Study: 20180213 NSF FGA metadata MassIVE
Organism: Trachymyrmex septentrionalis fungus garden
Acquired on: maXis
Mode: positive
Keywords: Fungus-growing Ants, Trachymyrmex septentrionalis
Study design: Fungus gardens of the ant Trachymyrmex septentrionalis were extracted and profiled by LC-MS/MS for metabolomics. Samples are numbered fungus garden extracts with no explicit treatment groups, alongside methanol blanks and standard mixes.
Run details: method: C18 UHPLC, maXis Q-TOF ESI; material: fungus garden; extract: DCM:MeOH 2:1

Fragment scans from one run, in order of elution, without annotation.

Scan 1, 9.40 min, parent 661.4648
549.348[100], 308.157[92], 216.140[91], 283.287[70], 477.323[56], 309.155[55], 290.148[53], 262.145[50], 284.808[47], 549.392[45], 551.340[44], 326.159[44], 179.067[43], 265.167[41], 478.321[41], 177.081[38], 234.143[37], 437.210[37], 477.274[36], 383.149[35], 497.270[35], 601.454[35]

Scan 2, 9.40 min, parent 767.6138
308.144[100], 290.129[25], 767.615[25], 259.125[20], 179.137[19], 263.128[19], 483.389[18], 198.972[18], 215.119[17], 251.086[17], 666.530[17], 424.373[16], 115.019[15], 309.154[15], 512.359[15], 288.114[14], 236.003[14], 295.140[14], 634.395[14], 365.128[13], 669.426[13], 217.137[12]

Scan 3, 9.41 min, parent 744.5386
744.537[100], 684.516[18], 308.147[17], 572.400[13], 632.419[11], 685.525[10], 742.529[9], 305.174[7], 280.156[6], 633.419[6], 290.137[5], 573.401[3], 570.377[3], 194.995[3], 458.241[3], 460.265[3], 272.130[3], 262.142[2], 551.495[2], 682.491[2], 309.151[2], 630.389[2]

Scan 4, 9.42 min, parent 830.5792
830.573[100], 770.551[15], 828.544[15], 334.169[15], 288.151[14], 658.426[10], 656.379[10], 771.542[9], 165.058[9], 379.164[9], 241.134[9], 478.313[8], 827.448[8], 580.378[8], 344.222[8], 371.153[8], 336.266[8], 255.152[8], 295.109[8], 229.076[8], 242.166[8], 307.113[8]

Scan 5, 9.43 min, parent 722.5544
308.146[100], 262.141[38], 309.155[29], 290.141[27], 244.130[25], 216.139[24], 251.089[22], 272.127[20], 291.147[13], 218.147[13], 280.100[13], 246.150[10], 234.150[10], 306.130[10], 326.154[10], 217.120[10], 260.118[9], 246.129[8], 188.140[8], 263.124[8], 267.081[7], 551.510[7]

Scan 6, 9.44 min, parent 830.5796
830.575[100], 334.158[37], 273.135[16], 415.231[16], 828.566[15], 774.585[14], 394.183[12], 771.561[12], 352.184[12], 828.157[12], 567.210[12], 427.275[11], 497.359[11], 323.227[11], 398.156[11], 362.161[10], 372.198[10], 207.126[9], 640.398[9], 770.568[9], 251.091[9], 373.018[9]

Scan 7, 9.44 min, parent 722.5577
308.143[100], 251.091[33], 262.140[28], 244.133[27], 309.147[26], 290.135[20], 216.137[18], 234.145[18], 245.134[18], 280.148[17], 306.127[16], 235.128[14], 217.128[8], 452.332[8], 326.163[8], 310.148[7], 163.152[7], 246.106[7], 340.214[7], 230.120[7], 288.119[7], 294.988[6]

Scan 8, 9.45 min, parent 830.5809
830.569[100], 828.573[29], 828.610[25], 803.213[16], 768.556[16], 353.182[15], 354.168[14], 173.125[14], 292.009[13], 398.928[12], 319.209[12], 661.477[12], 477.317[12], 820.883[12], 487.368[11], 486.361[11], 334.166[10], 745.533[10], 785.333[10], 783.420[10], 325.118[10], 449.353[10]

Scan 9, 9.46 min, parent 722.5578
308.147[100], 262.145[29], 309.147[25], 244.129[22], 280.152[21], 290.134[18], 251.091[18], 234.147[13], 216.136[7], 288.119[6], 263.134[6], 174.128[6], 252.087[5], 326.155[5], 161.057[5], 182.052[5], 551.505[5], 200.115[5], 218.159[4], 306.132[4]

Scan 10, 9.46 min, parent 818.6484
818.648[100], 355.071[53], 706.532[47], 223.081[40], 281.055[29], 418.265[25], 329.223[22], 357.066[22], 285.007[21], 648.452[20], 785.998[19], 495.336[18], 300.051[16], 416.033[16], 342.002[16], 591.493[16], 417.027[16], 207.036[15], 250.852[15], 550.399[15], 222.087[15], 356.066[14]

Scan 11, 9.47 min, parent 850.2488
355.069[100], 371.102[33], 299.061[26], 223.063[20], 356.073[19], 430.086[15], 445.117[14], 357.064[13], 281.050[12], 225.040[11], 429.095[11], 342.011[10], 359.031[9], 285.012[9], 341.018[9], 360.032[8], 372.103[8], 267.001[7], 221.080[6], 149.045[5], 361.017[5], 847.565[5]

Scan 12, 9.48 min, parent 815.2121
355.068[100], 239.091[35], 356.071[34], 281.053[32], 299.061[28], 357.066[20], 225.042[20], 266.995[19], 221.083[19], 415.031[15], 429.091[14], 240.100[13], 167.054[13], 416.035[12], 285.002[12], 419.001[9], 222.088[9], 359.037[9], 149.045[8], 284.024[8], 300.067[7], 400.970[7]

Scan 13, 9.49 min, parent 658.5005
658.501[100], 656.488[35], 546.379[15], 544.357[14], 434.247[9], 545.359[5], 477.320[4], 432.225[4], 547.405[4], 433.229[3], 547.384[3], 370.237[3], 656.599[3], 416.232[3], 469.192[3], 417.293[3], 500.371[2], 322.108[2], 108.078[2], 304.118[2], 432.280[2], 305.171[2]

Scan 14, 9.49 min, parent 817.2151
355.073[100], 299.061[82], 239.094[65], 356.066[60], 281.048[59], 357.069[56], 149.044[54], 221.084[45], 419.007[36], 359.032[36], 240.094[33], 285.010[27], 291.206[27], 341.020[27], 225.041[26], 286.005[23], 360.028[23], 167.054[22], 418.256[22], 283.047[20], 815.640[20], 329.921[20]

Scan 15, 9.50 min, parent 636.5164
264.122[100], 262.106[69], 190.124[34], 192.138[33], 236.126[28], 220.094[25], 265.128[13], 280.123[12], 218.116[10], 191.127[10], 163.111[8], 193.084[8], 263.106[7], 234.113[7], 282.140[7], 150.090[7], 281.120[7], 193.141[6], 225.074[6], 246.114[6], 264.084[6], 219.118[5]

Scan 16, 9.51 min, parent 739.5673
739.563[100], 575.424[79], 737.467[67], 391.278[52], 576.437[29], 570.380[23], 682.493[19], 302.203[17], 243.159[16], 392.278[14], 355.069[13], 693.436[13], 308.153[13], 630.399[12], 225.047[12], 249.071[12], 167.993[11], 301.168[11], 493.991[11], 363.194[11], 317.220[11], 565.373[11]

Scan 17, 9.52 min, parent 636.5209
264.120[100], 236.127[26], 192.138[24], 220.095[23], 218.115[22], 262.105[21], 190.120[19], 150.088[17], 265.126[11], 246.112[10], 107.046[9], 219.119[9], 163.110[8], 263.110[7], 165.125[7], 283.133[7], 191.124[7], 238.148[6], 221.099[6], 193.087[5], 280.113[5], 181.120[5]

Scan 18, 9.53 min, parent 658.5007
658.501[100], 546.372[20], 547.376[7], 434.250[5], 656.485[4], 544.357[2], 416.237[2], 548.375[2], 380.318[2], 435.259[2], 209.077[1], 322.125[1], 225.078[1], 612.198[1], 264.120[1], 549.418[1], 109.102[1], 207.076[1], 545.378[1], 226.087[1], 288.124[1], 601.446[1]

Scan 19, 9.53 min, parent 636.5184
264.122[100], 192.136[39], 190.120[28], 163.110[21], 236.124[20], 265.121[18], 218.112[12], 165.125[10], 193.141[8], 168.097[8], 207.064[7], 262.106[7], 246.107[6], 234.109[6], 150.089[5], 121.063[5], 237.129[5], 151.091[4]

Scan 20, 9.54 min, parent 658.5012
658.500[100], 546.374[24], 547.377[11], 434.246[10], 656.485[4], 548.382[3], 435.259[2], 544.304[1], 268.202[1], 549.383[1], 265.105[1]

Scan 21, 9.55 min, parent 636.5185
264.121[100], 192.136[42], 190.123[29], 265.123[15], 218.115[15], 150.093[13], 236.126[11], 95.084[5], 191.109[5], 453.749[5], 169.054[4], 163.108[4]

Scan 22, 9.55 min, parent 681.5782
264.119[100], 282.132[42], 225.078[19], 679.450[17], 609.387[17], 632.429[16], 192.127[15], 461.069[14], 336.197[14], 421.155[14], 164.109[13], 218.111[13], 173.072[13], 254.076[12], 269.177[12], 678.252[12], 159.033[11], 620.643[11], 239.233[11], 678.416[10], 311.113[9], 491.246[9]

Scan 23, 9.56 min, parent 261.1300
261.132[100], 228.899[14], 186.086[10], 248.106[9], 172.859[9], 218.137[7], 121.055[5], 184.097[3]

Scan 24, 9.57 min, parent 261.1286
261.133[100], 116.969[11], 115.961[11], 259.117[6], 213.884[5], 232.136[5], 199.066[5], 183.087[4]

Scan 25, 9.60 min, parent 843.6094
843.615[100], 783.583[37], 784.585[21], 547.598[12], 268.822[11], 165.954[10], 177.009[10], 490.304[10], 785.585[10], 283.153[9], 502.343[9], 761.597[9], 165.051[9], 393.275[8], 443.713[8], 275.057[8], 323.154[8], 675.486[8], 311.112[8], 273.104[8], 541.384[7], 601.412[7]

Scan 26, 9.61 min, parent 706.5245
706.520[100], 595.395[20], 548.390[19], 177.087[15], 437.268[15], 392.279[14], 550.409[14], 337.232[13], 208.140[13], 439.284[13], 336.209[12], 193.120[11], 436.270[11], 594.391[10], 265.172[10], 380.207[10], 493.333[9], 482.275[9], 531.432[9], 344.178[8], 425.316[8], 125.052[8]

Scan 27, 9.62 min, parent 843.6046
843.600[100], 783.581[27], 784.601[18], 762.604[14], 579.468[13], 105.012[13], 538.492[13], 503.144[12], 136.093[12], 249.114[12], 468.215[11], 731.477[11], 301.142[11], 803.648[11], 406.335[10], 733.519[10], 323.152[10], 105.058[10], 212.864[10], 560.185[9], 239.238[9], 305.163[9]

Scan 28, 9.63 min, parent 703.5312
177.086[100], 265.179[55], 337.235[45], 193.120[34], 338.234[13], 426.329[11], 603.542[8], 564.513[7], 282.067[7], 410.276[7], 643.445[7], 328.934[6], 309.214[6], 194.127[6], 356.252[5], 219.099[5], 337.160[5], 477.375[5], 551.393[5], 232.125[5], 425.322[5], 178.095[5]

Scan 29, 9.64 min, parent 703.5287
177.086[100], 337.236[68], 265.169[57], 193.119[24], 178.092[22], 425.326[20], 594.391[15], 497.350[14], 338.240[12], 548.288[12], 237.122[11], 260.144[10], 430.204[10], 470.300[10], 497.398[10], 548.419[10], 551.401[10], 583.466[10], 344.156[9], 498.350[9], 152.152[9], 594.452[9]

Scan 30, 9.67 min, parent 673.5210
177.087[100], 337.236[46], 193.117[37], 265.176[29], 178.086[14], 353.262[7], 497.380[6], 425.319[5], 233.224[5], 671.503[5], 194.113[4]

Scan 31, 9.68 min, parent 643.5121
177.086[100], 193.117[77], 337.230[44], 497.376[21], 338.233[10], 353.270[8], 498.384[8], 178.082[6], 194.119[6], 339.243[5], 265.171[4], 177.116[4], 179.099[4]

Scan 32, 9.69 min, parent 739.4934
739.493[100], 511.261[20], 623.390[14], 701.444[9], 309.127[8], 497.374[8], 281.042[7], 512.264[7], 624.386[7], 337.233[7], 205.140[7], 702.445[6], 177.093[6], 273.939[6], 568.321[6], 267.211[5], 490.399[5], 217.101[5], 410.245[5], 433.288[5], 701.338[5], 323.126[4]

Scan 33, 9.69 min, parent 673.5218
177.086[100], 337.233[42], 265.172[37], 193.115[35], 497.374[17], 191.106[13], 671.515[13], 670.429[12], 194.154[11], 670.505[9], 319.141[9], 161.134[9], 391.196[9], 573.853[9], 365.043[8], 203.102[7], 182.035[7], 241.201[7], 531.950[6], 119.082[6], 323.237[6], 493.319[6]

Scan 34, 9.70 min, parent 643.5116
177.087[100], 193.118[46], 337.229[31], 497.379[30], 209.153[6], 178.083[6], 338.237[6], 498.372[4]

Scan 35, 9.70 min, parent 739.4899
739.493[100], 567.326[34], 701.436[32], 511.259[30], 512.239[21], 569.345[19], 623.379[19], 109.101[18], 702.432[17], 363.260[17], 237.027[16], 735.462[16], 165.084[16], 251.142[15], 623.432[14], 343.218[14], 679.442[14], 392.261[14], 358.086[13], 572.130[13], 142.979[13], 359.026[12]

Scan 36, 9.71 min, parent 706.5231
706.519[100], 594.398[43], 334.199[23], 482.274[21], 151.974[17], 372.255[15], 288.148[15], 484.271[14], 317.196[14], 548.402[13], 344.176[13], 373.274[13], 219.143[12], 225.087[12], 468.968[12], 316.187[12], 289.127[12], 700.316[12], 704.434[12], 136.117[11], 574.375[11], 704.491[11]

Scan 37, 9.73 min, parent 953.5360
563.230[100], 619.287[76], 675.352[68], 564.229[56], 731.415[53], 565.233[27], 676.361[23], 415.177[22], 620.286[22], 732.417[17], 163.109[16], 729.293[15], 677.351[12], 205.112[10], 471.249[10], 879.451[8], 149.051[8], 177.126[7], 513.246[6], 730.304[6], 732.482[6], 728.920[6]

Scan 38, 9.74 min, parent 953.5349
563.226[100], 731.418[57], 675.347[32], 620.284[26], 619.292[24], 732.424[23], 415.172[22], 564.225[21], 164.111[18], 565.228[15], 768.347[12], 676.358[11], 163.112[10], 711.296[10], 471.233[9], 621.294[9], 729.279[8], 677.361[8], 205.125[8], 287.154[8], 527.300[7], 564.276[7]

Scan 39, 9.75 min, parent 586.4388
474.310[100], 418.247[42], 530.372[34], 475.310[26], 558.014[13], 531.365[11], 362.185[10], 419.249[9], 418.300[4]

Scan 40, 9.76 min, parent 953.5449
563.227[100], 619.289[76], 564.229[50], 675.355[47], 731.414[39], 732.421[34], 676.353[31], 163.108[19], 565.234[19], 415.178[19], 219.110[16], 620.286[15], 786.375[12], 149.059[12], 621.285[12], 675.461[10], 711.280[10], 205.118[10], 298.105[9], 471.245[9], 768.345[9], 323.190[9]

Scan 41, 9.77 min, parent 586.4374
474.317[100], 418.254[38], 475.317[36], 530.380[31], 362.189[19], 558.023[17], 586.444[12], 419.256[11], 420.257[5], 476.001[4], 531.386[4]

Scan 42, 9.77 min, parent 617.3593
219.172[100], 351.126[27], 220.175[24], 540.009[8], 551.282[8], 352.129[8], 477.782[8], 334.125[7], 354.127[7], 578.206[7], 416.187[7], 335.109[7], 317.086[7], 290.126[6], 221.179[6], 107.048[6], 449.729[6], 570.296[6], 291.105[6], 227.068[5], 261.182[5], 333.106[5]

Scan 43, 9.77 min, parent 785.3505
563.229[100], 107.048[68], 564.230[56], 620.295[34], 415.176[30], 219.169[24], 409.275[20], 121.068[20], 619.286[19], 220.168[17], 147.043[13], 586.436[13], 297.096[13], 565.237[13], 149.062[12], 205.124[11], 354.173[11], 458.174[10], 528.467[10], 727.547[10], 312.114[10], 163.098[10]

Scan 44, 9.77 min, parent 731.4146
391.261[100], 731.423[95], 163.110[68], 205.117[37], 651.537[37], 279.137[31], 569.302[30], 521.379[21], 563.217[18], 251.144[16], 409.266[15], 225.093[14], 521.419[13], 164.103[12], 280.113[12], 539.378[12], 415.180[12], 149.117[11], 287.158[11], 177.123[11], 163.144[11], 563.163[11]

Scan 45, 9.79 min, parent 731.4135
731.416[100], 163.109[37], 391.271[36], 569.328[23], 521.368[16], 237.155[15], 150.065[14], 205.119[13], 164.118[12], 206.121[12], 397.169[12], 527.304[11], 149.059[11], 287.163[11], 131.031[11], 728.504[10], 623.382[10], 107.046[10], 531.245[9], 622.438[9], 729.500[9], 147.079[9]

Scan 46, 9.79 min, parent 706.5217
706.523[100], 594.397[39], 438.288[37], 595.425[20], 408.202[20], 551.325[19], 704.440[18], 260.135[16], 390.263[16], 450.368[14], 390.210[13], 503.283[13], 432.295[13], 356.074[13], 466.364[13], 629.544[12], 643.507[11], 482.271[11], 178.085[11], 337.255[11], 427.243[11], 214.114[10]

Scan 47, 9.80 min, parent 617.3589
219.173[100], 351.124[34], 333.114[31], 220.175[26], 334.110[10], 336.127[10], 352.130[7], 335.116[7], 540.003[7], 349.125[7], 293.120[7], 259.170[6], 477.766[6], 245.149[6], 317.074[5], 337.122[5], 206.128[5], 338.123[5], 590.324[5], 319.118[4], 109.961[4], 579.010[4]

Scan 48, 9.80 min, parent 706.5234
706.522[100], 594.401[28], 474.323[24], 334.232[23], 438.291[23], 537.457[17], 95.086[16], 224.060[16], 380.213[15], 595.371[15], 427.219[14], 448.339[14], 368.100[14], 482.280[13], 641.247[13], 193.117[13], 301.281[12], 702.157[12], 258.097[12], 372.262[11], 551.490[11], 523.460[11]

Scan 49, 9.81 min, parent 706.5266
706.530[100], 362.190[29], 594.394[27], 548.387[18], 622.038[16], 335.221[15], 288.122[15], 683.952[14], 318.169[14], 356.253[14], 422.314[14], 704.487[12], 300.057[12], 446.251[12], 310.306[11], 382.226[11], 390.168[11], 189.155[11], 538.478[11], 594.433[11], 223.074[11], 321.328[11]

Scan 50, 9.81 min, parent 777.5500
777.555[100], 267.087[45], 285.093[43], 775.525[43], 521.413[20], 321.134[18], 249.072[18], 193.083[17], 408.936[16], 152.070[14], 537.975[14], 221.096[13], 363.258[13], 397.226[13], 239.099[13], 774.612[13], 391.241[12], 455.051[12], 775.623[12], 355.064[12], 718.546[12], 715.530[11]

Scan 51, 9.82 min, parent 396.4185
396.424[100], 130.157[24], 340.367[21], 115.960[12], 310.311[12], 159.961[8], 341.386[7], 199.967[7], 314.164[7], 307.246[6], 394.358[6], 341.366[5], 318.182[5], 274.947[5], 201.104[4], 205.026[4]

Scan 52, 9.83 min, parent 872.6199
872.626[100], 812.621[18], 870.610[17], 760.496[15], 380.168[10], 151.067[10], 379.285[9], 305.096[8], 677.045[8], 463.280[8], 489.223[8], 742.478[7], 461.231[7], 420.202[6], 313.081[6], 737.377[6], 758.524[6], 529.401[5], 569.376[5], 645.451[5], 761.495[5], 360.115[5]

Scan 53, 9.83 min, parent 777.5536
777.558[100], 775.525[26], 285.098[14], 267.083[10], 735.603[10], 663.393[9], 265.083[8], 320.218[8], 268.091[8], 394.227[7], 279.228[7], 575.440[7], 149.047[7], 392.260[7], 664.401[7], 408.374[6], 756.728[6], 605.404[6], 119.046[6], 283.074[6], 426.244[6], 495.964[6]

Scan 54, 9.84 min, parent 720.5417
720.542[100], 608.417[68], 496.292[37], 452.302[32], 548.395[18], 278.136[14], 324.142[13], 232.140[12], 609.419[11], 497.298[11], 372.245[9], 564.420[8], 436.282[8], 261.131[8], 234.143[8], 454.294[8], 393.292[8], 478.288[7], 410.280[7], 565.434[7], 567.412[7], 117.953[7]

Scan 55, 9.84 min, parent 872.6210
872.631[100], 870.618[16], 813.636[10], 362.151[6], 316.157[5], 400.235[5], 394.228[4], 273.121[4], 344.155[4], 279.122[4], 345.171[4], 272.120[3], 812.598[3], 867.615[3], 727.423[3], 760.781[3], 811.591[3], 701.470[3], 586.414[3], 347.211[3], 803.558[3], 303.147[3]

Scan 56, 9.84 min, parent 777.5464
777.540[100], 267.081[59], 775.524[56], 249.077[20], 221.087[19], 663.383[16], 328.970[15], 366.216[14], 194.988[14], 774.618[13], 665.437[13], 549.513[13], 719.496[12], 607.416[12], 256.120[12], 265.070[11], 311.169[11], 223.066[11], 260.126[10], 735.611[10], 489.325[10], 495.272[10]

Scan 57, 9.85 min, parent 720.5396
720.535[100], 608.409[44], 496.293[28], 324.139[26], 609.419[20], 436.269[14], 548.392[10], 278.131[9], 263.145[7], 390.268[5], 260.129[5], 261.104[5], 660.510[5], 218.112[5], 234.282[5], 340.228[5], 452.287[4], 172.109[4], 188.140[4], 549.392[4], 503.403[4], 495.256[4]

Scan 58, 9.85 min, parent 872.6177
872.622[100], 870.609[11], 362.156[6], 316.273[5], 760.526[5], 267.088[4], 843.576[4], 363.159[4], 574.017[4], 334.149[4], 812.601[4], 347.781[4], 598.327[4], 759.514[4], 378.156[3], 274.042[3], 117.955[3], 326.129[3], 532.323[3], 813.606[3], 278.092[3], 200.137[3]

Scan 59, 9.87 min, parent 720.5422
720.538[100], 496.286[54], 608.414[50], 278.136[25], 497.297[21], 436.262[19], 609.417[18], 324.137[14], 548.403[14], 437.285[13], 195.003[12], 234.144[11], 565.423[11], 408.274[10], 452.294[10], 549.385[9], 252.163[9], 117.962[8], 269.147[8], 300.257[8], 328.071[8], 218.114[7]

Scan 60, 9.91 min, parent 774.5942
511.354[100], 774.592[86], 219.170[73], 512.356[40], 555.419[27], 203.143[13], 513.368[12], 220.169[10], 554.402[10], 455.298[10], 425.268[10], 293.188[9], 497.341[9], 163.112[9], 568.419[8], 305.189[8], 553.407[7], 703.509[7], 349.254[7], 267.093[7], 772.573[6], 759.571[6]
